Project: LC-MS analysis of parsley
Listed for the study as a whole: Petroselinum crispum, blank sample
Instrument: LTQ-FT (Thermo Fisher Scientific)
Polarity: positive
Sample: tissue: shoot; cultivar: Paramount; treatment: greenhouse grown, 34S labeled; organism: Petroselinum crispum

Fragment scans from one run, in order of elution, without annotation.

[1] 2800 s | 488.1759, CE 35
large, over 30% | 306.8831,470.1937
medium, 10 to 30% | 339.1575,359.1706,416.1562,442.3081,460.2112
small, up to 10% | 224.9706,297.2217,314.9214,335.3149,340.0778,404.3939,446.3216,451.4095,452.2863,457.1542,469.1308

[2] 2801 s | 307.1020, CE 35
large, over 30% | 204.9937,289.1208,292.1404
medium, 10 to 30% | 261.0523,270.9739,279.1915
small, up to 10% | 102.9344,108.9790,126.9779,144.9811,162.8498,203.1043,229.0891,275.1698,277.1919,287.9645,290.1957,298.2753

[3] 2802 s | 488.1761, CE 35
large, over 30% | 470.2996
medium, 10 to 30% | 306.8219,335.3134,339.0259,413.8878,416.2191,452.1840,456.0337,478.3809
small, up to 10% | 251.0150,359.1755,381.8509,392.0399,431.0560,440.2741,444.3840,457.7957,460.1212

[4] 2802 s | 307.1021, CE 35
large, over 30% | 288.9647,292.2211
medium, 10 to 30% | 126.8708,205.0061,247.1503,261.0710,264.9589,277.2289,279.1104
small, up to 10% | 139.0193,156.0585,162.9111,187.1394,191.1092,233.2472,244.1913,263.0555,270.8169

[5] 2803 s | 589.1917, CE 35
large, over 30% | 323.2383
medium, 10 to 30% | 291.2064,559.1284,571.4188
small, up to 10% | 273.0448,311.0138,319.2339,335.2146,338.0786,341.0311,365.1052,426.4709,427.1817,508.7054,545.2210,553.2155,557.4654,580.2943

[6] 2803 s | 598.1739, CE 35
large, over 30% | 301.0699,302.0947,303.1399,304.1074,466.0873
medium, 10 to 30% | 464.0256,465.0900
small, up to 10% | 286.2885,287.1735,288.0445,344.9943,346.0305,373.3961,434.2095,435.2429,436.2004,463.0238,580.1567

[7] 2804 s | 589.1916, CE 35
large, over 30% | 323.0554
medium, 10 to 30% | 291.1204,559.2274,571.2604
small, up to 10% | 273.1524,295.2019,309.2046,311.3057,347.1687,426.7701,434.1870,485.1489,499.2739,523.1561,541.2146,545.3541,553.1674,561.2440

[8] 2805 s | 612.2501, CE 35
large, over 30% | 317.3135,454.0481,477.9380,489.1596,530.9276,540.6864,550.3449,568.0998,583.5767,594.0480
medium, 10 to 30% | 362.2239,576.3410

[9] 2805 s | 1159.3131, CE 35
large, over 30% | 423.4588,848.2003,1014.3060,1039.4238,1099.4193,1143.6384
medium, 10 to 30% | 999.8744

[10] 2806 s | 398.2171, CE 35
large, over 30% | 236.2922,380.2927
medium, 10 to 30% | 195.1273,250.9787,334.3023,362.3446,384.1407
small, up to 10% | 218.0762,253.9315,261.2141,268.2066,274.2013,340.0698,342.2211,352.2863,370.1969,371.7874,383.0875

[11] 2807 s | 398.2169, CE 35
large, over 30% | 380.1306,383.2282
medium, 10 to 30% | 218.1832,235.9264,269.3373,339.9485,344.3622,352.8118,356.0985,370.2434,371.3869,381.1785,384.2802
small, up to 10% | 272.1636,273.2792,278.0894,293.2321,360.1172

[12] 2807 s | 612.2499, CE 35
large, over 30% | 288.1052,318.0113,407.2544,530.8905,545.8557,567.6564,594.1610,602.8518
medium, 10 to 30% | 311.1443,317.3210,420.0952,494.2805,568.3919,572.2619,580.8898,582.1141,590.3422,592.3077

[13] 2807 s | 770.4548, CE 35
large, over 30% | 717.1224
medium, 10 to 30% | 235.0172,367.0459,674.9496
small, up to 10% | 271.0342,272.1260,278.9297,323.0580,409.2229,411.1444,455.0551,499.0722,519.3240,520.1707,628.9602,672.9356,716.4812,752.2380

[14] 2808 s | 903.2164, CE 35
large, over 30% | 317.3676,433.2306,524.1760,565.2073,679.5528,824.3914,840.3774,885.2728
medium, 10 to 30% | 320.8364,545.8939,617.5522,674.9180,699.4735,720.5266,741.0450,799.3758,859.6067,869.6473

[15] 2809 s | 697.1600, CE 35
large, over 30% | 317.1283,565.0831
small, up to 10% | 302.0460,449.0223,479.0802,521.0978,547.1920,611.1440,643.0051,653.2484,679.0307

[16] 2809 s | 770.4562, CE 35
large, over 30% | 717.1068
medium, 10 to 30% | 278.9291,367.0847,410.9393,674.9945
small, up to 10% | 235.0069,271.1237,320.9872,323.0320,408.9954,455.0814,497.1240,499.1628,520.0316,543.0873,715.9213,734.3147,752.3452

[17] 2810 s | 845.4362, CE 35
large, over 30% | 557.5961,683.3515,713.3351,801.3549,813.3582,827.3057
medium, 10 to 30% | 286.9548,415.2134,489.2021,597.6516,637.6116,655.5711,684.1840,687.8682,695.6891,751.5137,764.6715,778.7855

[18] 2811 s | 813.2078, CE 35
large, over 30% | 271.0886,519.1602,681.1252
medium, 10 to 30% | 301.1065,549.1440,637.3215,650.8592,651.5091,795.0927
small, up to 10% | 433.1178,603.3438,619.7430,621.3251,652.4318,663.2237,723.4536,769.2338,792.3649

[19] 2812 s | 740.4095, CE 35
large, over 30% | 686.9630
medium, 10 to 30% | 235.0422,686.2164,722.2115
small, up to 10% | 249.0648,278.9106,292.9359,322.9420,335.0883,336.9648,367.0313,378.9001,381.0043,423.0028,598.7125,642.8193,645.1329,658.9571

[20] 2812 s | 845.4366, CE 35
large, over 30% | 681.2075,713.4312,797.5300,801.2857,827.3990,831.3842
medium, 10 to 30% | 311.2284,458.3697,515.1490,579.4448,637.2225,668.5554,695.2220,703.7769,707.1220,758.5063,809.2393,813.6979

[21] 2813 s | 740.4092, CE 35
large, over 30% | 686.9939
small, up to 10% | 235.0344,247.1026,248.9693,278.9234,293.1757,323.0372,334.9437,337.1023,367.0341,378.9881,381.0670,425.1506,599.1489,645.0693,659.2496,686.2443,722.3382

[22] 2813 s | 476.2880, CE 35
large, over 30% | 440.9848
small, up to 10% | 147.0205,179.0175,191.0705,223.0342,235.0335,278.9530,321.0659,322.8298,355.0004,366.9790,399.1049,458.2908,459.1364

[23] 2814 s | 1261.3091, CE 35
large, over 30% | 667.3344,870.1340,1097.5509

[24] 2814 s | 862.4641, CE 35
large, over 30% | 682.3013,739.5442,826.4389,840.3078,845.2819
medium, 10 to 30% | 488.5303,516.4265,559.0365,637.4667,670.5781,698.5073,699.3812,700.3350,721.2258,773.9994,830.1239,832.2735,834.9591

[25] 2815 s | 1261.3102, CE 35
large, over 30% | 1219.4558
medium, 10 to 30% | 1098.3492,1185.8656

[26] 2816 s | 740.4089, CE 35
large, over 30% | 687.0778,688.1153
medium, 10 to 30% | 234.8729,278.9695,686.4737,723.3178
small, up to 10% | 248.8123,293.0784,323.0119,334.9865,336.0587,337.0674,366.9120,381.0233,410.9573,599.7532,645.3375,722.4419

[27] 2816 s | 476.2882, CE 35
large, over 30% | 440.9997
small, up to 10% | 147.0202,191.0544,222.8554,235.0857,278.9352,310.8911,322.9553,367.0732,398.8730,458.2043,459.3524

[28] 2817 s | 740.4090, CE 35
large, over 30% | 688.1003
medium, 10 to 30% | 686.9879,723.1948
small, up to 10% | 234.8896,248.0365,249.0244,250.0053,278.9535,293.0699,335.0723,336.0101,367.0670,368.0743,381.0182,381.9478,554.9344,599.4236,645.3050

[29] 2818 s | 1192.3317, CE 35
large, over 30% | 1029.8689,1146.3795,1173.9946,1174.9785

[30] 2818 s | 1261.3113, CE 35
large, over 30% | 1100.2643,1218.0656

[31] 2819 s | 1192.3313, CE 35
large, over 30% | 371.1868,1016.4587

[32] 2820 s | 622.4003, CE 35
large, over 30% | 605.2043
small, up to 10% | 315.1533,343.3618,353.0381,384.8541,397.2374,411.7467,455.1986,485.1942,516.1865,517.1009,528.2112,531.3967,532.4489,543.2880,590.0081,592.4611,594.2610

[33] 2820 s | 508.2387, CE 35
large, over 30% | 320.8797,490.0943
medium, 10 to 30% | 153.1967,176.1887,331.2518,402.4417,421.9846,427.3020,431.4504,439.9373,451.1648,462.0357,464.4279,466.1572,477.8058,480.1562,481.3291,491.2552

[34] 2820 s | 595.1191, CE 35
large, over 30% | 301.0619,463.0928
small, up to 10% | 286.1369,433.1734

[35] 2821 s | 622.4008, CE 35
large, over 30% | 605.2285
small, up to 10% | 177.0796,190.8744,221.0495,234.7866,265.0443,279.0038,309.0203,322.9807,353.0498,366.9148,397.1034,473.2119,517.1698,561.1539

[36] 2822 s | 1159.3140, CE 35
large, over 30% | 930.7170,983.6671,991.1614,1141.0381,1142.3533

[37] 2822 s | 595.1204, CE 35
large, over 30% | 301.1246,463.0267
small, up to 10% | 286.1376,433.1227

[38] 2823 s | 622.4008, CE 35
large, over 30% | 606.2645
medium, 10 to 30% | 605.5292
small, up to 10% | 221.0291,264.9822,266.0388,308.8997,310.1577,353.1124,354.0803,398.1105,411.2460,442.2459,518.0328,529.3492,562.2963,587.0025,588.0490,609.1263

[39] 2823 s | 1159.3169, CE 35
large, over 30% | 565.5242,1097.2476,1114.7047
medium, 10 to 30% | 616.5635,1093.8029

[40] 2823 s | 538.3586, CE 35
large, over 30% | 289.1644,290.1232,494.0361,506.3297,520.3404
medium, 10 to 30% | 187.1201,196.2120,287.2945,308.2370,336.9133,409.2349,415.3629,452.1885,478.0439,496.3343,502.4367,503.4847,511.2289

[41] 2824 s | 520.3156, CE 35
large, over 30% | 485.0232
medium, 10 to 30% | 235.0526
small, up to 10% | 146.9183,179.0048,191.0355,266.9544,279.0072,311.0631,323.1070,355.0084,365.1035,367.0247,372.9464,442.5067,443.2176,502.1893,503.3141

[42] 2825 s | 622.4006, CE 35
large, over 30% | 606.2629
medium, 10 to 30% | 605.5948
small, up to 10% | 191.0112,221.0195,234.7584,265.0717,266.0791,308.8728,310.0427,353.1249,354.1111,367.2578,430.2606,442.2262,486.0711,518.2038,562.3074,587.8061

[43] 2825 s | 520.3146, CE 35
large, over 30% | 484.9887
medium, 10 to 30% | 235.0632
small, up to 10% | 147.0448,179.0151,191.1070,222.9986,266.9587,278.9823,321.1075,322.9890,365.0760,366.8624,442.9782,502.0341

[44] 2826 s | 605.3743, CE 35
large, over 30% | 191.1718,228.1243,339.2460,400.3287,429.4726,453.2677,454.0978,455.9299,483.4944,505.4191,561.3232,573.2506,577.3336
medium, 10 to 30% | 419.2785,425.1852,487.3275,531.4023,587.1606

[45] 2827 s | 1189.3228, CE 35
large, over 30% | 919.2294,1014.6864,1028.3105,1127.4631,1142.8199,1171.1519

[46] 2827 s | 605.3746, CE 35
large, over 30% | 255.9763,309.2233,344.3276,385.2333,391.1853,401.1006,413.6594,468.3806,473.0416,517.5255,529.0526,549.3708,559.2139,564.3493,572.8928,577.1333,587.1468,588.7088

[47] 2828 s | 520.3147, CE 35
large, over 30% | 485.5065,486.2333
medium, 10 to 30% | 235.0866
small, up to 10% | 146.9721,148.0398,190.9609,191.9639,236.0797,278.8779,279.9833,322.4011,323.3816,324.1840,366.2628,367.0501,368.0679,444.0736,503.1326

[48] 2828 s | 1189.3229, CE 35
large, over 30% | 696.3844,894.4559,1013.7770,1128.0776
medium, 10 to 30% | 732.9945,906.6824

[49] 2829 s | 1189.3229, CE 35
large, over 30% | 928.2539,993.7906,1028.9690
medium, 10 to 30% | 717.1535

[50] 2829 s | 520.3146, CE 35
large, over 30% | 485.1693,486.0212
small, up to 10% | 147.0405,178.9803,190.9922,192.0346,234.9636,236.0582,279.1699,280.0186,322.1927,323.0348,323.9350,366.1628,367.0056,368.0595,442.8377,444.0510

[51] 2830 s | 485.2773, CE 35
large, over 30% | 146.9731,190.9449,234.9115,317.1797,322.9163,356.1473,419.9693,457.0788,467.3204
medium, 10 to 30% | 145.1806,189.2313,233.2744,317.9866,329.2522,367.2185,425.3640,441.3528,468.4772

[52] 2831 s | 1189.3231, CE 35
large, over 30% | 587.5341,861.3053,1015.4244,1029.5802,1053.5176
medium, 10 to 30% | 697.2416

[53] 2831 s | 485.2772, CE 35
large, over 30% | 147.0072,191.0425,234.8756,467.4297
medium, 10 to 30% | 233.1029,278.9899,314.0623,320.9691,323.0583,340.6779,362.1425,441.4433,450.3883
small, up to 10% | 222.9079,310.9813,325.3582,333.0536,373.1613

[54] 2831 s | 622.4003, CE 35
large, over 30% | 606.8146,607.4811,609.0319,610.2728
medium, 10 to 30% | 339.9971,441.4318,462.2541,527.4539
small, up to 10% | 280.0683,445.2873,448.0469,518.3691,552.2805,563.3187,581.2548,588.2165,588.9282,596.9506

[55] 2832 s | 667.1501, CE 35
large, over 30% | 287.0651,535.0385
small, up to 10% | 271.0759,449.1367,491.1949,605.2007,648.2669,649.2669

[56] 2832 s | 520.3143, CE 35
large, over 30% | 487.0026
medium, 10 to 30% | 486.3314
small, up to 10% | 191.0940,191.9017,192.9736,235.0648,236.0481,237.1153,278.9868,280.0267,281.1160,323.0610,325.1240,366.8789,368.0886,369.1381,445.1471,485.1367

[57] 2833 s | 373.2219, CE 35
large, over 30% | 154.0373,337.1487,346.3791,355.2534
medium, 10 to 30% | 181.0359,220.2407,250.1857,269.2310,285.0363,294.9709,311.2447,313.2452,329.2713,338.4155,344.3419,345.2155,356.1304,358.1055

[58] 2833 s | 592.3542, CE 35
large, over 30% | 574.6086,575.2844
medium, 10 to 30% | 190.8767,235.2787,278.8815,323.0754,367.0777,411.1209,529.1727
small, up to 10% | 177.0278,221.1045,339.3757,383.1218,385.2531,393.0084,423.2113,473.1625,557.3599

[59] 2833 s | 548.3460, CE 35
large, over 30% | 191.0105,235.0104,484.9771
medium, 10 to 30% | 279.0378,297.1693,367.1082,443.1698,531.2515
small, up to 10% | 179.1951,292.9028,300.2545,309.9242,323.0923,354.3427,368.0466,410.8279,492.5619,530.2925

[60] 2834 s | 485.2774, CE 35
large, over 30% | 146.9809,147.9581,191.1234,192.0074,235.2149,236.0546,279.0046,279.8293,416.1880,440.2179,458.2730,468.0886
medium, 10 to 30% | 188.9898,223.2201,368.0608,440.9084,441.5304,454.2028

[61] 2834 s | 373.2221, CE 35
large, over 30% | 313.1489,355.1707
medium, 10 to 30% | 211.0539,248.8828,317.2021,341.1212,342.0330,343.7544,359.7713
small, up to 10% | 108.9010,213.0252,215.1258,239.0575,257.2102,299.0744,325.0928,345.2247,358.3592

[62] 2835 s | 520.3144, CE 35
large, over 30% | 486.9498
small, up to 10% | 148.9526,191.0031,192.2018,193.0338,234.9256,236.1395,237.0478,278.8391,280.0513,280.9494,322.9450,325.0433,367.1242,368.0508,369.1164,445.0619,484.9528

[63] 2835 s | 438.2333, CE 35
large, over 30% | 240.8835,395.3131,420.2060,420.9284
medium, 10 to 30% | 258.7086,295.2700,301.2947,354.7120,363.3654,365.2617,375.3558,402.1750,409.1218,428.7117
small, up to 10% | 218.1811,376.0755,406.3908,414.8184

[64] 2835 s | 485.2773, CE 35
large, over 30% | 147.0099,147.9656,180.0674,189.1111,191.0257,191.9870,235.9642,366.2881
medium, 10 to 30% | 235.0663,280.0562,306.2437,312.0037,368.1151,388.1848,421.4241,440.3596,441.3866,468.1762

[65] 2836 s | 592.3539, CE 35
large, over 30% | 575.0753
medium, 10 to 30% | 235.1185,278.9666,323.0657,367.0230,528.9818
small, up to 10% | 190.9750,251.0848,265.0048,294.9777,308.9901,383.2596,396.7863,411.0723,454.9213,473.1058,517.2595,574.4108

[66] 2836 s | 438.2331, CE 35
large, over 30% | 241.1161,258.7344,294.9485,395.3319,420.4197
small, up to 10% | 159.0060,161.0684,187.0151,271.3151,274.9989,353.0808,363.1198,380.0556,390.2253,394.1712,402.9041,408.4285,418.9945

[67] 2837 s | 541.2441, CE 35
large, over 30% | 405.3066
medium, 10 to 30% | 361.3151,522.8324,523.4653
small, up to 10% | 212.0157,229.1320,289.3592,295.2438,333.0595,347.2850,379.4077,406.3289,481.4794,483.0742,497.3427,508.4076,509.4177,531.8085

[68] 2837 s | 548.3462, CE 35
large, over 30% | 234.9629,323.1249,455.9100,484.2711,485.1304,486.2537,530.0090
medium, 10 to 30% | 279.0168,311.2374,353.9399,385.3176,457.4586,488.4426,505.2093,507.3210,520.1514
small, up to 10% | 318.1652,445.0974

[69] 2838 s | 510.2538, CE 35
large, over 30% | 421.1603,446.3953,453.2522,482.1528,483.3517,492.3257,496.2012
medium, 10 to 30% | 262.0803,315.1936,317.2510,344.9463,375.3479,402.2295,422.3188,450.5272,472.5086,489.4476,493.2427

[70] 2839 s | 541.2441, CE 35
large, over 30% | 405.2891
medium, 10 to 30% | 523.2283
small, up to 10% | 282.9380,289.1193,292.3027,293.2092,361.2289,378.4589,406.2295,468.0728,473.3969,479.1803,481.3769,484.7568,494.4372,497.3782,505.2123,525.5997

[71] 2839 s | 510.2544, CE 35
large, over 30% | 492.1646,493.1321
medium, 10 to 30% | 424.1567,452.0083,467.3885
small, up to 10% | 269.1793,279.1478,294.1341,300.1315,318.2343,407.0517,432.9936,436.4674,439.4857,441.1648,475.3137,481.4393,482.5574

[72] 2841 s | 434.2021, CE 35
large, over 30% | 271.2631,272.1927,416.3975
medium, 10 to 30% | 226.2259,285.3497,299.3416,311.3051,392.4398,417.1848,420.3210
small, up to 10% | 179.2148,304.8920,314.2227,354.0505,371.2544,386.2563,397.9958,415.7010

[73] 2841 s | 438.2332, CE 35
large, over 30% | 395.2311,421.4020
medium, 10 to 30% | 289.1176,296.1030,407.1753
small, up to 10% | 134.9711,163.1672,191.1986,201.1942,212.9682,259.2477,278.3077,288.1580,295.1527,377.0178,396.3467,409.3515,423.9271

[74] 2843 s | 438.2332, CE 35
large, over 30% | 289.1249,395.3051,421.1571
medium, 10 to 30% | 209.1062,213.1394,245.2384,271.0876,293.0186,424.3181
small, up to 10% | 216.8087,294.9474,315.1828,332.1154,361.3907,374.2766,380.0599,381.2755,408.4239
